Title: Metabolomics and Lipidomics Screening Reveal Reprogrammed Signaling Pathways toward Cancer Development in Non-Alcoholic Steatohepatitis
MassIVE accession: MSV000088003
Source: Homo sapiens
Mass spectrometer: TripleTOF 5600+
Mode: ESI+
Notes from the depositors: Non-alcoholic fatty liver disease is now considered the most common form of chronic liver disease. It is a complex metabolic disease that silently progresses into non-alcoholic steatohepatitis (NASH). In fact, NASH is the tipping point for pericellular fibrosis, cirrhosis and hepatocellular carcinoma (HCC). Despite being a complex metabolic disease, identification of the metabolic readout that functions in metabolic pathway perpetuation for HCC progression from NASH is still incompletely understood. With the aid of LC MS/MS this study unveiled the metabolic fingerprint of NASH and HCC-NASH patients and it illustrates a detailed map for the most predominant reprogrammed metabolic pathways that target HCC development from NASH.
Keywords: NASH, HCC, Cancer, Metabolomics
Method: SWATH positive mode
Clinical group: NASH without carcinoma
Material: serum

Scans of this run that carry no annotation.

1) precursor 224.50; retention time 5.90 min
89.058 1169
115.054 1130
117.059 834
132.080 1434
133.082 1720
149.023 1584
159.067 1431
160.076 9999
161.079 1300
195.122 2556
205.158 2091
217.105 4738
218.129 4209
219.134 762

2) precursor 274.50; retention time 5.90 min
57.070 303
85.028 247
104.107 240
121.028 350
129.054 304
130.052 286
149.023 9999
150.026 1155
150.076 742
201.049 260
205.086 854
252.157 248
259.206 241
269.046 255

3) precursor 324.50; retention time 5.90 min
110.069 4904
118.084 1770
166.083 2358
173.126 9999
180.083 2898
197.926 1678
301.134 2524
302.202 3581
305.123 2722
319.068 1953
319.141 2140
320.127 2193
321.093 1671
322.180 2088

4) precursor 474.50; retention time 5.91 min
147.066 2433
187.072 2230
221.083 5141
223.076 2154
295.102 3403
341.019 9999
342.018 3051
369.121 4426
429.087 8744
430.092 2666
445.123 7436
446.126 4240
447.116 2268
471.203 3947

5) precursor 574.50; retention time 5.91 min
112.891 2881
221.083 5644
222.087 3215
241.997 2505
355.068 2812
355.271 3061
551.218 4411
552.236 4448
555.252 2871
558.250 4440
559.130 3174
560.099 2541
560.186 4448
571.091 9999

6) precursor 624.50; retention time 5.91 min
221.085 1699
281.054 1128
343.198 967
355.070 5219
356.071 1559
357.065 1378
371.105 975
400.985 825
610.180 9999
611.189 6406
612.183 6508
613.190 1391
614.185 922
617.397 1112

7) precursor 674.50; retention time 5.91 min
112.895 1697
207.034 1450
223.066 1327
295.110 2215
341.020 4035
355.061 3271
356.069 1472
369.131 1290
429.090 9999
430.087 2444
431.082 4301
654.390 2273
662.411 1296
663.275 1431

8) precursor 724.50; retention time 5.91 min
598.543 1920
631.035 1971
701.060 2077
703.316 1561
708.288 5273
708.625 9999
708.956 1579
709.302 5771
715.947 2381
718.308 3181
718.658 2104
721.964 2379
722.322 2109
722.975 2636

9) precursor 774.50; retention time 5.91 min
112.894 3562
114.893 2048
341.020 2102
429.081 3564
503.105 3859
754.307 2084
758.207 3147
759.276 9999
760.197 3659
760.375 2373
761.224 5781
762.208 2363
762.344 4714
763.332 2096

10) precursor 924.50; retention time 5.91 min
497.195 1288
611.248 2561
678.228 1199
723.256 1831
740.284 9999
741.280 8393
742.276 2546
743.273 1528
852.294 1291
853.309 1446
869.327 9027
870.324 6484
871.334 2373
908.273 1539

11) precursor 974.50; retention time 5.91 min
740.270 1047
741.278 745
869.321 669
870.326 655
927.341 880
944.361 5444
945.349 3300
946.355 1279
961.374 415
966.343 9999
967.334 7944
968.326 3708
969.328 712
970.336 319

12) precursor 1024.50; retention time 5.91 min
1004.308 9999
1005.272 5893
1005.365 1428
1006.255 3567
1006.311 1792
1007.296 3195
1010.299 3044
1011.306 3933
1014.301 1426
1016.284 2854
1020.242 3069
1020.300 2695
1021.272 6645
1022.259 3420

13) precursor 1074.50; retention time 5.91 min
112.891 1235
114.890 1094
710.589 3098
947.231 3576
989.317 3654
1009.407 3691
1051.267 7533
1061.919 2839
1062.419 9999
1062.936 2842
1063.408 947
1067.224 2846
1070.276 1900
1072.532 1903

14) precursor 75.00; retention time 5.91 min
51.022 499
53.002 1158
55.054 282
56.049 356
58.880 230
59.048 9999
60.046 967
60.081 247
61.036 2042
65.042 407
69.042 528
70.064 587
72.080 216
72.938 216

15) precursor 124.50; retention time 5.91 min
55.055 904
58.066 6874
59.050 3845
59.074 2024
65.039 1921
70.066 2152
73.066 1101
77.039 2219
79.055 901
84.083 1365
91.056 1327
118.088 9999
120.083 3344
121.031 1715

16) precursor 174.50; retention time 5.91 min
59.060 1668
69.070 2617
70.065 3846
77.038 1298
86.097 7090
89.061 1422
103.054 2943
105.070 3097
120.081 9999
121.083 1298
127.123 6481
132.102 1639
133.065 4528
162.114 1667

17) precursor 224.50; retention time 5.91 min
59.057 1022
115.054 1809
117.058 1289
132.082 1424
133.084 1114
149.024 2125
159.069 2032
160.076 9999
161.081 1589
195.124 2981
205.157 1413
217.106 4943
218.127 3464
220.183 986

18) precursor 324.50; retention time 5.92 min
110.073 9999
120.081 3032
130.085 2108
159.093 3008
173.129 9726
180.089 5683
197.927 3210
301.138 2431
302.164 4148
302.209 2651
303.209 2915
305.144 3420
307.117 2267
322.180 3025

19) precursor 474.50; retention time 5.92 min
147.064 3960
207.028 3020
221.083 5156
295.101 2881
341.017 9999
342.019 4062
343.020 3103
369.126 5048
429.093 6122
430.084 4772
445.123 7333
446.121 4328
447.123 3816
471.195 3166

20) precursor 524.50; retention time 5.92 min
221.081 1959
281.048 9999
282.050 3086
341.013 1828
415.033 2358
416.042 2086
417.023 2749
489.301 2380
503.109 4731
504.111 3435
505.105 2413
506.333 2717
519.134 2206
520.129 2020

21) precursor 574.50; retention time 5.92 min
114.890 3115
196.868 3408
221.082 5776
304.731 2802
427.985 3322
551.218 3769
554.246 3025
554.382 6049
558.234 3813
559.260 6889
562.186 4570
565.661 3056
566.172 9999
570.255 4602

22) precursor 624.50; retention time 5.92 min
221.086 2062
267.001 1795
281.055 1953
282.055 1143
295.109 1207
355.074 8876
356.073 3911
357.074 2241
610.188 9999
611.181 8539
612.185 5786
613.177 1848
614.201 1523
617.398 2069

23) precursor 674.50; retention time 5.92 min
341.019 4963
355.075 5058
429.102 5825
653.539 2634
655.165 5937
655.379 4602
657.520 3964
659.336 2646
663.270 8256
665.293 8900
665.505 2968
667.651 4953
669.345 9999
671.276 2671

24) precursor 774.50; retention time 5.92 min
112.893 2678
355.076 2768
503.103 1867
505.102 1871
667.207 1626
741.309 1889
757.337 3054
758.215 9999
759.224 7499
760.216 4228
760.258 2309
760.334 4592
761.206 5000
762.185 2298

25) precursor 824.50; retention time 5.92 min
112.897 4711
233.994 4084
295.113 4548
355.075 4990
356.075 4997
503.096 2993
562.585 6279
623.513 2203
638.511 6689
801.417 9994
802.299 9999
808.537 7529
815.370 2519
820.353 7582

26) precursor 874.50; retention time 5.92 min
112.895 3703
740.283 3235
741.306 2289
822.300 4821
850.875 3708
856.372 5414
858.521 4433
860.376 2466
862.042 2468
864.317 4731
864.643 2990
867.432 2475
869.338 9999
870.321 8007

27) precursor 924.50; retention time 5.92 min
611.239 1529
612.265 2058
678.227 1832
723.250 1737
740.278 9999
741.274 8998
742.275 2844
851.336 995
852.301 1683
853.300 1806
869.329 6591
870.327 3662
871.336 1257
907.250 1348

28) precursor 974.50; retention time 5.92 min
740.293 865
741.257 605
869.322 858
870.336 823
927.334 425
944.355 6410
945.347 4316
946.358 1487
947.371 506
961.389 628
966.343 9999
967.329 7734
968.332 4440
969.348 987

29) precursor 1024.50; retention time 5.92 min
968.249 2103
1004.302 9999
1005.322 9970
1006.290 5888
1007.285 1781
1008.325 3193
1010.291 4450
1011.298 3925
1012.353 3198
1018.730 2140
1020.301 2873
1021.242 3569
1022.240 1786
1022.998 2859

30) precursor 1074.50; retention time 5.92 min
112.891 6908
1059.172 7738
1059.268 6630
1061.536 4426
1061.934 5561
1062.409 7787
1062.622 4428
1064.243 4484
1065.226 5029
1066.178 5546
1069.723 4443
1070.265 9999
1071.303 4445
1072.936 6157

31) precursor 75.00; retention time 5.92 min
51.022 377
53.003 844
53.037 345
55.016 233
55.053 937
58.066 454
59.049 9999
60.043 936
60.080 243
61.036 1600
62.035 247
65.040 168
69.044 1182
70.064 1761

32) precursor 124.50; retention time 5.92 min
55.054 1982
58.065 9999
59.049 4123
59.070 1820
65.039 2273
70.066 1864
77.039 3171
79.055 1698
84.080 1517
91.053 1454
103.052 2385
118.086 8656
120.082 2646
122.093 1405

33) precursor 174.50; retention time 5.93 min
59.061 1300
69.071 2509
70.066 4302
86.097 6476
89.061 1442
103.055 2836
105.070 3018
115.076 1191
116.070 1422
120.081 9999
127.124 5644
132.101 1763
133.065 4773
149.023 1250

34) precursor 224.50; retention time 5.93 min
115.053 1293
117.058 991
120.079 989
132.079 1228
133.083 1116
149.021 1833
159.066 1755
160.075 9999
161.077 1498
195.121 2768
205.158 1570
217.103 4126
218.127 3818
220.181 1177

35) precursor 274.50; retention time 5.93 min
57.069 295
121.027 351
149.022 9999
150.026 1006
150.076 625
180.100 234
205.085 804
206.088 222
213.075 352
252.161 384
258.108 309
261.096 445
265.155 376
270.277 246

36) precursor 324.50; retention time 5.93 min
110.072 6596
118.087 2215
158.077 1950
173.129 9999
180.089 3720
197.930 2531
302.142 3532
302.213 2031
303.175 2014
305.146 3388
310.134 2389
317.105 3112
321.128 3733
322.184 2182

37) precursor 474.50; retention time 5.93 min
147.063 2815
207.030 2693
221.083 3266
341.015 7709
342.018 2229
343.020 1933
369.121 3430
429.090 5322
430.097 1920
431.085 2110
445.120 9999
446.124 3598
447.115 2361
471.194 3369

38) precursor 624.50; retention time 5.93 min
221.085 1410
266.996 1334
281.056 1307
355.069 6440
356.073 1832
357.071 1185
371.107 913
610.181 9999
611.186 4685
612.185 3574
613.177 706
614.176 844
615.201 934
617.418 798

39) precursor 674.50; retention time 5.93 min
112.897 6572
207.025 2333
221.085 6240
223.070 2429
341.023 7177
342.016 3401
355.076 9999
357.076 2680
429.093 5927
430.090 5292
656.366 3635
662.436 2086
663.294 2610
664.269 3657

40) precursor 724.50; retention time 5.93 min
112.895 2551
211.083 1744
676.489 2256
708.296 8417
708.630 4660
708.953 2309
709.296 2309
716.282 1755
719.835 5234
721.965 7929
722.299 9999
722.613 1763
722.649 2944
722.956 3227

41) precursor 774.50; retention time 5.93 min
114.893 2790
281.053 3847
341.027 4406
429.108 4284
682.500 3242
723.515 2780
758.217 9999
759.197 4301
759.245 9159
759.828 2280
760.228 8315
761.239 6313
762.265 2284
764.305 3430

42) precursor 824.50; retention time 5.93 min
112.894 5634
355.064 6659
540.626 5434
612.518 6562
672.466 4545
688.442 6132
802.305 6620
803.962 6625
804.302 4973
804.731 6630
813.384 9999
817.428 5014
819.090 6689
819.545 5019

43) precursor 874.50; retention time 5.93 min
112.895 3999
114.892 2627
554.545 3518
740.281 3049
741.302 5087
744.389 5097
748.376 4087
774.722 4160
821.163 3213
851.357 6591
853.575 3274
866.310 5497
868.285 3303
870.349 9999

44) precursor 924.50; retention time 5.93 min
594.222 1620
611.234 2370
612.225 2317
678.228 1626
740.276 9999
741.277 8241
742.288 2383
743.277 2033
852.301 2795
869.315 6869
870.315 7035
871.306 2949
872.355 1586
909.320 2070

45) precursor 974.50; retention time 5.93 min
740.280 1545
741.283 1052
869.326 862
870.326 820
910.297 463
927.338 443
944.351 5273
945.342 4504
946.344 1437
948.374 425
966.335 9999
967.335 9936
968.339 2333
969.359 954

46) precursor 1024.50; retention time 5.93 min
112.896 774
114.895 456
826.403 1385
863.954 1062
892.276 1080
1004.282 9999
1005.296 5580
1006.284 3855
1007.302 2499
1010.324 4431
1012.420 2300
1021.274 1925
1022.240 1155

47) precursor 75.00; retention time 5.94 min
51.024 251
53.001 1590
53.039 339
56.046 232
57.057 294
58.871 876
59.049 9999
60.046 424
60.080 518
61.034 2212
65.038 347
69.045 973
70.065 586
72.081 397

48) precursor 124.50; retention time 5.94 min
58.065 5473
59.048 4111
59.071 1299
65.038 2964
70.065 2417
73.064 1808
77.037 1608
91.054 1135
103.053 1708
107.061 1171
118.086 9999
120.081 1876
121.033 1341
122.093 1631

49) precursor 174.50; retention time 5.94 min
59.060 1553
69.070 1793
70.064 4889
77.038 1323
86.096 6708
89.058 1811
103.054 2295
105.068 4053
120.079 9999
127.121 6950
132.100 1413
133.064 5676
149.021 1223
162.112 1540

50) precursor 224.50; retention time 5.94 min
59.061 1163
93.069 1001
115.056 1487
117.058 1297
132.082 1601
133.085 1088
149.024 2210
159.066 2416
160.076 9999
161.079 1758
195.123 2319
205.160 1126
217.106 3318
218.129 3584

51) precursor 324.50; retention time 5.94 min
110.071 5268
159.092 3230
173.128 9999
180.087 2927
197.928 4150
199.172 2348
229.113 2326
296.153 2859
301.130 5449
302.214 3896
305.148 2680
317.110 2390
319.144 5624
321.115 3098

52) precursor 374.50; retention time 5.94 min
73.046 2040
149.023 5585
195.113 2154
266.995 5732
281.054 2202
341.181 2700
355.068 9999
356.068 3610
357.075 2832
358.079 2124
363.162 9115
364.158 4150
365.164 2575
371.102 2890

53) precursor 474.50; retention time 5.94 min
147.065 2954
207.031 3169
221.084 4314
341.016 7934
342.019 3481
343.019 2741
369.121 5034
429.085 6923
430.094 2939
445.115 9999
446.114 4472
447.110 3313
471.197 4133
472.683 3022

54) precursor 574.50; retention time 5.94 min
112.897 6132
221.088 5229
355.060 6122
370.123 4807
499.193 9999
553.249 5849
559.257 7084
560.256 7118
560.400 4709
563.433 5932
563.574 4721
566.189 5917
571.346 9511
572.199 7197

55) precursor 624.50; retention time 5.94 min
221.079 2303
266.996 1286
281.055 2020
295.104 1009
355.066 6625
356.071 1487
358.067 1068
415.033 1150
610.187 9999
611.187 5302
612.181 4265
613.194 1399
617.403 2373
618.400 1284

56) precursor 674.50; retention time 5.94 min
112.894 4216
281.048 1738
341.013 6113
355.067 4440
357.066 5688
429.088 9999
430.090 6650
584.490 1810
655.328 3835
656.243 1919
656.361 5053
657.299 3359
668.316 2420
671.292 3396

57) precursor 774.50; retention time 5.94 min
112.897 3620
114.895 2668
281.059 3606
505.111 2527
686.568 5302
743.268 3679
752.378 4665
757.306 3095
758.235 9999
758.324 2478
759.247 8744
759.316 3112
760.227 5927
765.012 2488

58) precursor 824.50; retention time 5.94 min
112.897 7372
114.895 4597
355.057 9999
536.589 3755
630.499 4616
688.473 3188
744.404 4421
796.448 3430
802.905 4592
811.475 5771
813.813 5244
817.379 3474
819.419 4638
820.350 8124

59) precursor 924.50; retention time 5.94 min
497.200 2397
611.245 1615
612.244 2289
722.247 1542
723.256 2047
740.283 9999
741.277 9389
742.291 2363
852.299 3401
853.310 3278
869.316 5414
870.311 6420
871.316 2932
910.317 1992

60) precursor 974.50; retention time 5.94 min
740.269 488
740.333 285
741.287 686
869.303 404
926.338 319
944.366 4814
945.369 3484
946.364 1235
947.394 291
963.454 520
966.351 9999
967.341 8608
968.334 3266
969.346 1448

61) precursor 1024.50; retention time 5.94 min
112.900 2082
988.271 2180
1004.317 9066
1005.291 9999
1006.295 2671
1007.254 1771
1007.327 2201
1008.260 1761
1010.322 4865
1011.280 2210
1012.314 5336
1020.282 4699
1021.279 4453
1022.248 3547

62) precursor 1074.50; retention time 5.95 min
112.895 4196
1053.029 4267
1060.193 3776
1061.274 5663
1061.925 9999
1062.409 5668
1062.925 8554
1063.138 3781
1064.227 9481
1065.185 8515
1066.197 4733
1067.489 8525
1070.254 6640
1072.247 5693

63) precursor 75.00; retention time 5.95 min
53.002 1539
53.038 464
55.016 267
55.054 564
56.048 417
59.049 9999
60.049 1578
60.079 370
61.038 1908
65.035 255
69.047 993
70.065 936
72.041 407
73.064 406

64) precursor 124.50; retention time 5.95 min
58.065 8432
59.049 2566
59.072 2268
65.039 1501
70.065 983
72.081 1218
73.066 950
77.039 1432
84.082 959
109.075 1152
118.086 9999
120.081 1941
121.029 1078
121.086 1576

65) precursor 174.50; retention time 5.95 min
59.060 1802
69.070 2098
70.066 5237
86.097 7681
89.061 2013
103.055 3696
105.071 5336
120.081 9999
121.084 1461
127.124 6334
132.102 1456
133.066 6273
135.044 1587
149.024 1787

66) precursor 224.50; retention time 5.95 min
115.055 956
120.082 876
132.082 1034
133.083 989
149.024 2052
159.066 1587
160.076 9999
161.081 2461
165.056 839
173.129 1086
195.124 2907
205.160 2524
217.106 5239
218.129 5048

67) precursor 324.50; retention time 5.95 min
110.072 5869
120.078 3410
159.092 3379
173.128 9999
180.090 5810
197.929 3405
301.130 9174
302.203 6938
305.117 5454
307.219 4692
317.102 5107
318.106 4489
321.112 5898
322.182 6523

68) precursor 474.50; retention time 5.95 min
207.030 2186
221.086 3715
295.099 3044
341.019 8930
342.019 2300
343.016 2949
369.120 4426
429.089 8529
430.084 5273
445.120 9999
446.121 3423
447.126 2561
459.172 2273
471.197 3396

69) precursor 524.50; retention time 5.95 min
147.066 1877
221.083 1553
281.053 9999
282.051 2417
283.047 1218
299.059 1247
341.014 1777
415.035 3017
416.043 1023
489.311 2136
503.098 2163
515.168 1094
519.139 2064
520.138 1186

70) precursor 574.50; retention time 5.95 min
112.894 6254
114.890 3862
221.085 4126
304.743 5986
306.736 4292
551.214 8368
552.238 3047
555.112 3054
555.214 6108
556.269 3056
558.263 9955
559.270 9999
563.286 3845
566.165 6996

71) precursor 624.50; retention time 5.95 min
112.895 809
221.084 1332
281.054 1463
355.068 8451
356.070 1875
357.063 1821
400.989 1343
415.028 821
610.179 9999
611.191 6035
612.184 5375
612.249 883
613.188 1548
617.421 1500

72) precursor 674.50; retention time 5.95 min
112.894 4587
221.085 4631
341.022 8944
355.069 9110
356.062 6498
429.090 9999
431.080 4648
432.100 3923
433.096 4294
653.260 3969
656.354 7914
661.328 5327
663.281 6171
666.289 3535

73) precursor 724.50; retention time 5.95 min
112.895 2939
609.818 2700
697.304 6493
704.310 2900
707.619 2907
708.287 6581
708.633 5864
708.951 7304
709.309 5483
719.987 5131
721.979 9242
722.303 6269
722.631 5170
722.957 9999

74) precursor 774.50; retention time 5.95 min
114.894 1472
211.087 2179
281.052 2920
355.068 4729
429.099 1542
549.793 2325
758.206 7226
758.259 4130
759.219 9999
760.224 7919
760.313 7187
761.216 5507
763.341 2741
772.621 2085

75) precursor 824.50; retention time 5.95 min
112.896 2959
281.064 2519
355.073 6191
404.676 4030
496.604 4465
612.514 2479
620.556 3742
623.516 5004
770.330 4170
804.330 5683
807.554 5693
811.310 8559
812.433 2856
813.360 9999

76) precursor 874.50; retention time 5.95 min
746.548 2470
748.409 2474
760.372 5659
798.438 2556
853.415 2641
854.463 4997
856.353 6000
862.374 9999
863.768 2658
864.298 3989
867.175 2663
869.293 4033
870.336 5336
872.122 2671

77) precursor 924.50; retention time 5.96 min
611.249 1515
723.270 1589
740.279 9999
741.265 5141
742.286 3171
852.290 3076
869.318 8686
870.306 8222
871.323 2136
872.312 1294
907.267 1650
908.248 2500
910.320 1575
922.001 1860

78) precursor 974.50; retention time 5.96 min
611.239 536
740.277 1118
741.305 592
869.322 540
870.328 773
927.316 660
944.362 5493
945.351 5268
946.336 1756
947.402 700
966.340 9999
967.331 9403
968.336 3574
969.337 991

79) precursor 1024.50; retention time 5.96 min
1004.330 9999
1005.297 9232
1005.371 2287
1006.309 5571
1007.294 2671
1008.269 1909
1009.493 2292
1011.290 2676
1013.810 2895
1020.275 2510
1020.313 1920
1021.275 2334
1022.249 2690
1022.299 3845

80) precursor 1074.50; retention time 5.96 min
592.520 3327
1028.241 5483
1034.790 4399
1042.737 4416
1051.740 7758
1055.205 4443
1056.309 9999
1057.505 3335
1062.426 7284
1063.396 4460
1064.236 7807
1064.427 5576
1067.729 4467
1071.243 3357

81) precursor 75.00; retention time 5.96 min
53.002 1042
53.036 303
55.055 543
58.030 272
58.871 727
59.050 9999
60.046 879
60.080 214
61.039 1197
65.041 394
67.054 284
69.046 1129
70.068 847
72.081 295

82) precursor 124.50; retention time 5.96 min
55.053 1705
58.064 8153
59.048 5380
59.071 2276
65.037 2732
70.064 2173
72.080 1512
73.063 2319
77.038 3271
91.053 1966
103.053 1521
118.085 9999
119.087 1444
120.079 1846

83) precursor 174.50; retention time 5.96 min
59.060 1502
69.069 2967
70.065 5675
86.095 8806
89.059 1570
103.053 2969
105.068 6165
116.070 1384
120.080 9999
121.081 1446
127.121 7636
132.101 1870
133.063 7747
162.112 2317

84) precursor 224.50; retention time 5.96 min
59.061 1515
91.055 1704
115.056 1926
117.060 1350
132.082 1857
133.076 1489
149.024 1985
159.068 1575
160.076 9999
161.082 1363
195.123 2173
205.159 2041
217.107 2995
218.129 3381

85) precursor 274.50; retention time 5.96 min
57.069 317
121.029 401
129.055 272
149.024 9999
150.027 1196
150.076 336
205.084 1205
219.123 270
239.150 265
252.159 480
258.108 367
259.204 292
261.092 302
270.278 281

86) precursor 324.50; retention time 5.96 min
110.073 4340
138.069 3042
173.131 7035
180.086 4130
197.930 3769
301.132 9999
302.144 3642
302.211 4231
305.143 3103
305.236 3252
306.161 4829
317.109 7948
319.140 5624
321.116 6371

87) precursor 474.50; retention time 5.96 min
147.066 2868
207.033 2585
221.086 4182
281.054 3332
295.105 2353
341.017 9999
342.019 3542
369.124 2839
429.090 5449
445.124 7631
446.124 2839
447.123 1866
459.178 1726
462.157 2195

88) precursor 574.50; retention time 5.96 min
112.894 3525
114.893 4045
221.085 6078
296.106 3242
370.109 3608
551.204 5908
553.232 9999
556.347 7787
558.272 6703
559.256 5912
565.274 5620
566.180 4499
569.187 3730
572.277 2990

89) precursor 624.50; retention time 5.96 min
221.083 1905
266.999 817
281.049 1477
355.067 6020
356.070 2497
357.066 1929
371.115 843
577.111 857
602.275 973
610.181 9999
611.181 5278
612.182 3564
613.174 2470
614.229 891

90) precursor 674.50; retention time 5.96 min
112.895 3662
221.084 2154
295.098 1566
341.022 3398
342.019 4516
343.011 2534
355.063 4035
429.091 9999
430.080 5385
431.089 1900
648.466 1935
655.360 4306
661.343 5468
670.325 1573

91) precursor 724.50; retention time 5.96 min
112.896 2832
514.575 1920
515.299 1921
689.614 2223
702.018 2242
702.482 2243
708.293 4821
708.628 3405
709.966 2254
714.247 2262
716.299 2265
721.336 5156
722.303 9999
722.975 3454
